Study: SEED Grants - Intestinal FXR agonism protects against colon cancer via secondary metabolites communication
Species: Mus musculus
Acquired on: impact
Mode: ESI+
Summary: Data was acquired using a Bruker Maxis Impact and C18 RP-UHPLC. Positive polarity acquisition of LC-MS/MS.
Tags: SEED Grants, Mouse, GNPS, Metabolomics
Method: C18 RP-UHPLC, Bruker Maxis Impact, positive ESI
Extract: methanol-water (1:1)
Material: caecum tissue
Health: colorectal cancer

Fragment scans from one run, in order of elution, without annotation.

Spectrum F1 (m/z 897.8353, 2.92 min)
strong (>30%): 217.0807 318.1274 346.1227 445.2520 562.2015 618.3208 661.3268 774.4162 790.8868 890.4125

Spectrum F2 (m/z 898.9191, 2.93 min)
strong (>30%): 898.9184
medium (5-30%): 129.1027 217.0813 244.1303 445.2501 562.1993 661.3257 790.8830
weak (<5%): 774.4144 791.3833

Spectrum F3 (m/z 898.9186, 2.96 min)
strong (>30%): 898.9193
medium (5-30%): 129.0997 175.1201 217.0772 401.1683 445.2508 562.1949 661.3307 775.4039 790.8846

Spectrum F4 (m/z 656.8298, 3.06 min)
strong (>30%): 216.0969
medium (5-30%): 105.0661 181.0596 199.0690 227.1020 242.1489 324.1535 329.1799 333.1913 559.2864

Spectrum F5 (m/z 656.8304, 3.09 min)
strong (>30%): 216.0969 324.1537
medium (5-30%): 105.0663 181.0603 199.0713 227.1015 242.1498 258.1097 333.1928 559.2837

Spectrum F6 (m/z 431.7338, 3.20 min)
strong (>30%): 201.1210
medium (5-30%): 120.0800 129.1014 147.1107 155.0796 207.1111 224.1012 229.1159 242.1104 294.1777

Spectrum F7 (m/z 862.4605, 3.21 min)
strong (>30%): 313.1841 535.2844 862.4634
medium (5-30%): 183.1016 185.1270 201.1190 328.1810 341.1442 534.2810 536.2937

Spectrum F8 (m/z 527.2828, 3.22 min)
strong (>30%): 129.1014 136.0746 145.0598 158.0906 175.1187 193.0966 387.1857 509.2478
medium (5-30%): 321.1532 369.1746

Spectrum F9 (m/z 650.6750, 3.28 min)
strong (>30%): 136.0747 165.0546 182.0806 239.0999 553.3044 553.8083
medium (5-30%): 202.0814 296.1189 387.1895 601.8220

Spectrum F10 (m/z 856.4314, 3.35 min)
strong (>30%): 136.0749 157.1330 185.1277 200.1392 313.1865 341.1471 412.2545
medium (5-30%): 314.1855 323.2067 685.3613

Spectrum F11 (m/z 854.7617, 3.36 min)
strong (>30%): 136.0736 157.1327 185.1277 200.1383 313.1866 314.1788 412.2533
medium (5-30%): 230.1126 323.2072 341.1463

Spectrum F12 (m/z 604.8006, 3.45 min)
strong (>30%): 197.1270 225.1218 227.1045 241.0805 258.1067 333.1912 353.1816 482.2267 559.2898
medium (5-30%): 242.1497

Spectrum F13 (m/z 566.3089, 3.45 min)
strong (>30%): 136.0754 157.1053 175.1182 320.6752 394.1751 421.2389 453.9243 509.2473 543.2917 547.3086

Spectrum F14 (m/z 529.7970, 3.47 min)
strong (>30%): 213.0857 242.1116 326.1704
medium (5-30%): 129.1020 147.1114 185.0904 201.1232 294.1773 361.1859 480.2611

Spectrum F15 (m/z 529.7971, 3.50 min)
strong (>30%): 119.0475 136.0744 165.0551 183.0816 193.0975 202.0784 213.0871 239.1015 421.2337 453.9180

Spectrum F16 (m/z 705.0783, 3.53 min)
strong (>30%): 110.0718 200.1376 216.0988 239.1127 408.2108 508.2479 643.2323 644.2332 688.3276
medium (5-30%): 222.0860

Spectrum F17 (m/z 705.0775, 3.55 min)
strong (>30%): 110.0721 200.1384 239.1117 409.1792 643.2297
medium (5-30%): 86.0985 216.0983 326.1454 644.2324 688.3318

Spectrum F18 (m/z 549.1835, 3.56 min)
strong (>30%): 549.1790
medium (5-30%): 290.0205 337.1035 341.0048 400.9930 410.6608 423.1894 513.2073
weak (<5%): 160.0817 491.8566

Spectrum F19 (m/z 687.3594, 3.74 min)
strong (>30%): 169.1325 213.0865 326.1705 535.2866
medium (5-30%): 191.0840 197.1277 298.1199 480.2619 480.7645 536.2902

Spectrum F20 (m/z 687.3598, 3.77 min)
strong (>30%): 169.1327 213.0859 326.1694 535.2858
medium (5-30%): 185.0911 197.1273 242.1126 298.1209 480.2614 536.2887

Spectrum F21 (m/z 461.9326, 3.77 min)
strong (>30%): 130.0638 157.1071 159.0892 175.1192 225.1708 270.1883 288.2012 335.1007 355.2820 383.2728

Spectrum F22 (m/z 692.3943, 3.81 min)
strong (>30%): 175.1187 692.3928
medium (5-30%): 112.0898 225.1664 242.2078 253.1637 442.2163 523.9590 536.2856 669.3663

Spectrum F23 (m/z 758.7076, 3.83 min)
strong (>30%): 216.0977
medium (5-30%): 181.0605 199.0708 217.0982 324.1560 329.1809 333.0612 355.0470 371.1930 565.2575

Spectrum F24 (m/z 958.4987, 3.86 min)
strong (>30%): 827.4042 958.5001
medium (5-30%): 300.1694 399.1954 429.2113 659.3356 697.2892 714.3178 810.3763 941.4766

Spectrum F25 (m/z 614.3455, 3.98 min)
strong (>30%): 86.0978 159.0916 225.1706 242.1966 355.2813 383.2754 541.3604 569.3546
medium (5-30%): 130.0662 253.1634

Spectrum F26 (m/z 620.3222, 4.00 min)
strong (>30%): 477.9910 540.0046
medium (5-30%): 331.9521 351.9561 393.9690 413.9741 415.9721 455.9874 475.9919 558.0181

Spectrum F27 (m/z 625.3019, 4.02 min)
strong (>30%): 622.0288 623.0330
medium (5-30%): 477.9906 540.0065
weak (<5%): 393.9701 455.9860 475.9932 541.0117 558.0155

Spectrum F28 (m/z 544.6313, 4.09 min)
strong (>30%): 130.0607 132.0769 159.0888 172.0691 175.1144 221.1254 405.2209
medium (5-30%): 286.1129 335.0924 518.2931

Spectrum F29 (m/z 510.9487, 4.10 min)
strong (>30%): 130.0622 159.0899 160.0912 172.0686 287.1472 304.1774 417.2554
medium (5-30%): 170.0591 389.2622 400.2285

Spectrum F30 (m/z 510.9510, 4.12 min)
strong (>30%): 159.0891 175.1184 287.1465 304.1721 502.3475
medium (5-30%): 86.0980 130.0620 170.0583 288.1450 417.2517

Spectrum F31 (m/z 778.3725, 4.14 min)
strong (>30%): 136.0750 295.1630
medium (5-30%): 202.0814 247.1061 261.0870 265.1160 296.1669 386.1277 404.1388 631.7946

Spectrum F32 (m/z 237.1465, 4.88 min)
strong (>30%): 135.0797
medium (5-30%): 91.0564 107.0857 136.0841 181.0853
weak (<5%): 137.0970 152.0781 177.1254 182.0896 207.1218

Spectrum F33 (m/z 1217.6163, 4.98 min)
strong (>30%): 217.1174 373.2189 763.3599 864.4081 977.4922 1140.5499 1211.5918
medium (5-30%): 460.2469 676.3234 1141.5625

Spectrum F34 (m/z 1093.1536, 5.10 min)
strong (>30%): 120.0809 136.0743 258.1430 426.2337 567.2048 812.4144
medium (5-30%): 270.1067 355.1266 549.1920 568.2085

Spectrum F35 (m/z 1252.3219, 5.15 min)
strong (>30%): 120.0811 213.0874 258.1440 270.1067 426.2344 567.2040 568.2065
medium (5-30%): 355.1215 549.1949 812.4146

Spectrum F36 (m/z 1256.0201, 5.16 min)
strong (>30%): 120.0805 258.1423 270.1059 426.2325 554.3357 567.2002 568.2029 683.3663
medium (5-30%): 355.1222 1039.5283

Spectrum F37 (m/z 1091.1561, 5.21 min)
strong (>30%): 120.0804 258.1437 426.2330 549.1942 567.2028 812.4161
medium (5-30%): 213.0851 355.1238 554.3282 568.2067

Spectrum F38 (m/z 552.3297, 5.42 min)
strong (>30%): 184.0716
medium (5-30%): 104.1062 124.9979 464.2399 465.2381
weak (<5%): 185.0759 258.1070 312.1254 500.3051 518.3164

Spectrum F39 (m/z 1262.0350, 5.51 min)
strong (>30%): 169.0977 217.0810 258.1414 259.0915 426.2354 516.2659 567.2045 568.2075
medium (5-30%): 270.1108 857.4296

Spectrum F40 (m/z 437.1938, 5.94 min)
strong (>30%): 437.1953
medium (5-30%): 96.0779 303.1184
weak (<5%): 110.0745 173.0629 220.0568 234.0502 247.1006 285.1067 304.1196

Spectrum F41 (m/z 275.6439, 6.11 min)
strong (>30%): 167.0214 184.0709 190.9622 214.9370 216.9771 255.9997
medium (5-30%): 104.1055 198.9672 237.9890 246.9880

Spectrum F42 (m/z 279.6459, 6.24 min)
strong (>30%): 104.1068 124.9998 136.9309 172.9491 184.0734 190.9619
medium (5-30%): 154.9406 216.9765 228.9749 240.0965

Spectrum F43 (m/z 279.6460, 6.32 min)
strong (>30%): 104.1086 136.9298 184.0725 190.9616 216.9788
medium (5-30%): 125.0009 162.9454 180.9561 198.9686 228.9758

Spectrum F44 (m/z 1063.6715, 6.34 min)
strong (>30%): 184.0725 520.3389 542.3209 544.3387
medium (5-30%): 104.1075 483.2469 521.3427 543.3235 545.3420 1063.6696

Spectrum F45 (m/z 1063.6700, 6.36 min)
strong (>30%): 104.1072 184.0726 483.2464 520.3384 542.3210 543.3236 544.3377
medium (5-30%): 521.3397 545.3421 1063.6646

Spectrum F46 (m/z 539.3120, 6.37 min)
strong (>30%): 483.2460
medium (5-30%): 104.1072 146.9823 184.0723 337.2789 473.1973 484.2440
weak (<5%): 164.9938 184.0996 502.3189

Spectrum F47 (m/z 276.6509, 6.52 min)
strong (>30%): 104.1078 149.0113 184.0722 190.9620 216.9777
medium (5-30%): 154.9417 172.9502 180.9566 185.0754 228.9819

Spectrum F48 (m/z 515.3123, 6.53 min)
strong (>30%): 459.2470
medium (5-30%): 104.1073 146.9810 313.2731 478.3281
weak (<5%): 184.0724 216.9778 460.2508 479.3335 515.3110

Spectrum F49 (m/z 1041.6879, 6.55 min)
strong (>30%): 184.0723 496.3386 546.3546
medium (5-30%): 104.1071 478.3285 497.3421 547.3580 1041.6869
weak (<5%): 528.3438 548.3611

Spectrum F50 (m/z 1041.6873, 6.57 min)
strong (>30%): 184.0722 496.3381 546.3540
medium (5-30%): 104.1069 459.2463 478.3276 497.3416 518.3204 547.3582 1041.6863

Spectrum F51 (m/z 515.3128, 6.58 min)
strong (>30%): 459.2473
medium (5-30%): 104.1071 146.9811 184.0722 216.9774 313.2715 460.2503 478.3274
weak (<5%): 415.2200 449.1982

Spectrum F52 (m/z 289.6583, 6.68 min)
strong (>30%): 184.0719 190.9618 214.9405 216.9781 255.9999
medium (5-30%): 104.1077 124.9996 172.9507 196.9286 237.9906

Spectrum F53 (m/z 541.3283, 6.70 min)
strong (>30%): 485.2631
medium (5-30%): 104.1073 146.9809 339.2892 486.2661 504.3434
weak (<5%): 184.0725 475.2123 505.3494 541.3262

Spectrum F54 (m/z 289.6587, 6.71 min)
strong (>30%): 184.0726 214.9381 216.9776
medium (5-30%): 104.1057 125.0001 190.9628 196.9303 237.9902 256.0034 274.0124

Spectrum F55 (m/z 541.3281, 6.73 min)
strong (>30%): 485.2632
medium (5-30%): 104.1071 146.9808 184.0732 339.2875 441.2389
weak (<5%): 97.1007 475.2099 486.2690 504.3435

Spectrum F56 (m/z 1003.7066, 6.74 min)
strong (>30%): 482.3587 522.3559
medium (5-30%): 104.1068 184.0721 480.3439 483.3661 504.3432 523.3589 544.3362 1003.7059

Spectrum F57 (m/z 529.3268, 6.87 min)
strong (>30%): 471.2833 473.2623
medium (5-30%): 104.1080 146.9813 184.0719 327.2881 472.2885
weak (<5%): 86.0959 474.2630 492.3553

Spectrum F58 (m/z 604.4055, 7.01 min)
strong (>30%): 184.0736 341.3033 342.3063
medium (5-30%): 103.0395 147.0781 155.0112 247.2039 261.0333 291.2307 343.3086

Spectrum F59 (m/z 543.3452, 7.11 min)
strong (>30%): 283.2636 340.3198 341.3101 487.2800
medium (5-30%): 104.1067 146.9815 184.0702 284.2659 540.4246 541.4269

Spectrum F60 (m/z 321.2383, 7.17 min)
strong (>30%): 184.0725 231.9276 256.0247 258.0016 272.9876 274.0340
medium (5-30%): 223.9970 239.9900 273.9995 274.9862

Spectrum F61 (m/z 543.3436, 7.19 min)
strong (>30%): 487.2781
medium (5-30%): 104.1070 146.9811 341.3038 488.2806 506.3588
weak (<5%): 184.0722 216.9776 443.2511 543.3428

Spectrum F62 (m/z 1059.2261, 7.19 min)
strong (>30%): 524.3693 525.3730 546.3508
medium (5-30%): 104.1075 184.0723 487.2778 488.2802 547.3549 1047.7327 1048.7310

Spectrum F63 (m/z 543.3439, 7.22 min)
strong (>30%): 487.2778
medium (5-30%): 104.1071 146.9813 341.3040 488.2808 506.3601
weak (<5%): 184.0719 216.9781 443.2518 507.3588

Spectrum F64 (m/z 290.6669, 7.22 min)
strong (>30%): 104.1078 184.0736 190.9616 216.9766
medium (5-30%): 105.1074 112.9885 149.0130 167.0241 172.9463 180.9560

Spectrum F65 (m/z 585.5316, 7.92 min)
strong (>30%): 184.0720 304.2593 552.4016
medium (5-30%): 199.0281 225.0379 335.1660 337.1659 339.1578 534.3877 553.4062

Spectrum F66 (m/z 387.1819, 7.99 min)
strong (>30%): 140.9843 161.0068 166.9971 174.9905 176.9829 189.0049 191.0004 209.0095
medium (5-30%): 185.0101 203.0199

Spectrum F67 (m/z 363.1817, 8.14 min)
strong (>30%): 140.9836 142.9985 158.9929 170.9916 174.9900 176.9870 185.0096 189.0057 361.1788
medium (5-30%): 154.9962

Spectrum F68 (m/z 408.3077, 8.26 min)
strong (>30%): 250.1761 266.1700
medium (5-30%): 108.0444 150.0893 164.1036 178.1196 192.1336 206.1504 248.1596 251.1800

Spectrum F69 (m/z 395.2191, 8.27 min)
strong (>30%): 170.9943 174.9885 177.0059 189.0044
medium (5-30%): 148.9612 157.0152 167.0365 173.0108 185.0090 203.0205

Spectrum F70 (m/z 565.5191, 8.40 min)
strong (>30%): 104.1071 184.0729
medium (5-30%): 135.1188 185.0748 283.1027 478.3265 479.3315 548.4000 562.4099 563.4600

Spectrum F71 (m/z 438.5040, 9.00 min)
strong (>30%): 438.5013
medium (5-30%): 145.0110 158.9951 163.0136 184.0695 193.1926 229.0050 301.0537
weak (<5%): 131.0011 419.1523

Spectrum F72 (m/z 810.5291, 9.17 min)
strong (>30%): 184.0730
medium (5-30%): 146.9803 627.4616 628.4653 751.4487
weak (<5%): 185.0742 284.8062 629.4705 752.4476 808.5379

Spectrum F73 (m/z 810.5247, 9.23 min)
strong (>30%): 184.0722 627.4600
medium (5-30%): 628.4633 751.4465 752.4547 810.5222
weak (<5%): 184.1239 283.0988 629.4730 754.4525

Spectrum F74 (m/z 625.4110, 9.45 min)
strong (>30%): 622.0285 623.0327
medium (5-30%): 540.0074
weak (<5%): 331.9563 413.9734 455.9877 475.9926 477.9917 541.0088 558.0201

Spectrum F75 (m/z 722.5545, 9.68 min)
strong (>30%): 722.5518
weak (<5%): 179.0984 184.0718 203.1786 293.2127 358.2108 383.3261 384.3262 560.5278 720.5128

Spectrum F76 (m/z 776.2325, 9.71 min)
strong (>30%): 223.0635 285.0083 299.0605 355.0686 359.0272 371.0996
medium (5-30%): 225.0418 356.0735 357.0644 429.0882

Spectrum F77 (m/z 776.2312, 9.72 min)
strong (>30%): 184.0738 223.0634 299.0610 355.0694 359.0270 371.1018 429.0917
medium (5-30%): 281.0499 285.0078 356.0743

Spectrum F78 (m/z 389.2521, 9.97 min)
strong (>30%): 389.2526
medium (5-30%): 116.9732 149.1212 181.0851 197.0923 207.0346 237.0754 250.1165 387.2408 387.2802

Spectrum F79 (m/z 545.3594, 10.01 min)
strong (>30%): 177.0128 545.3525
medium (5-30%): 140.9031 172.1255 178.0153 309.9395 333.1784 359.1970 419.8737
weak (<5%): 203.0256

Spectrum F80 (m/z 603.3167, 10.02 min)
strong (>30%): 177.0135 545.3574
medium (5-30%): 166.9136 184.0676 198.9958 205.0472 247.2016 291.2267 367.3252 546.3578

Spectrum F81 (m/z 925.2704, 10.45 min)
strong (>30%): 299.0629 355.0688 356.0709 359.0251 371.1034 429.0880 922.0068
medium (5-30%): 285.0092 357.0686 430.0856

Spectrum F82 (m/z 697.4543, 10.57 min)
strong (>30%): 383.3293 384.3340
medium (5-30%): 81.0721 385.3367
weak (<5%): 211.0934 228.1798 231.2114 271.1980 639.4915 677.0107

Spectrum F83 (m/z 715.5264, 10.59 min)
strong (>30%): 715.5296
medium (5-30%): 333.2057 335.2108 405.3146
weak (<5%): 161.1450 219.2122 293.1559 334.2041 359.0266 454.3556

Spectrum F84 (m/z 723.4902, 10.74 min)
strong (>30%): 495.2646 551.3282 552.3300 607.3902 608.3944 663.4534
medium (5-30%): 439.2031 496.2676 664.4564 685.4353

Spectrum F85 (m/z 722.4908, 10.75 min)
strong (>30%): 495.2655 496.2678 551.3282 552.3307 607.3898 663.4526
medium (5-30%): 439.2018 608.3928 664.4587 685.4305

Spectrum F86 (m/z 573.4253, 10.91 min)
strong (>30%): 205.0833 573.4274
medium (5-30%): 206.0845 369.3548
weak (<5%): 179.1740 229.2066 309.1631 325.1599 349.2159 571.3759

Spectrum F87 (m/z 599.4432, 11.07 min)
strong (>30%): 231.0986
medium (5-30%): 111.1194 177.1632 179.1793 184.1281 232.1040 537.0364 544.0273 597.3921 599.4509

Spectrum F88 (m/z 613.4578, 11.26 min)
strong (>30%): 245.1134
medium (5-30%): 246.1198 613.4637
weak (<5%): 109.0984 147.1210 175.1487 220.0213 224.0623

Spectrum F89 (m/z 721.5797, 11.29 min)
strong (>30%): 353.2287 721.5753
medium (5-30%): 147.1164 287.2711 354.2417 355.1579 369.3533 370.3488 371.3573 719.5598

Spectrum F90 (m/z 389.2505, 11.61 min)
strong (>30%): 387.2341 389.2506
medium (5-30%): 123.0399 387.2644

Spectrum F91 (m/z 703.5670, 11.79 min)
strong (>30%): 335.2185 703.5628
medium (5-30%): 285.0025 336.2214 337.2267 429.0917
weak (<5%): 175.1434 225.0476 300.0628 335.3025

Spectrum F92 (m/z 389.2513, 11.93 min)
strong (>30%): 387.2308 389.2490
medium (5-30%): 134.9956 195.0713 197.1318 199.0514 386.3013 387.2697
weak (<5%): 194.1244

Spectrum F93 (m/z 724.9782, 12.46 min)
strong (>30%): 701.9612 703.9600
medium (5-30%): 582.0106 602.0250 681.9555 683.9493 685.9473 702.9698 711.9602 713.9570

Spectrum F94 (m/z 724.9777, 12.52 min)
strong (>30%): 701.9606 703.9628
medium (5-30%): 582.0181 602.0292 622.0236 681.9497 683.9504 685.9532 711.9599 713.9475
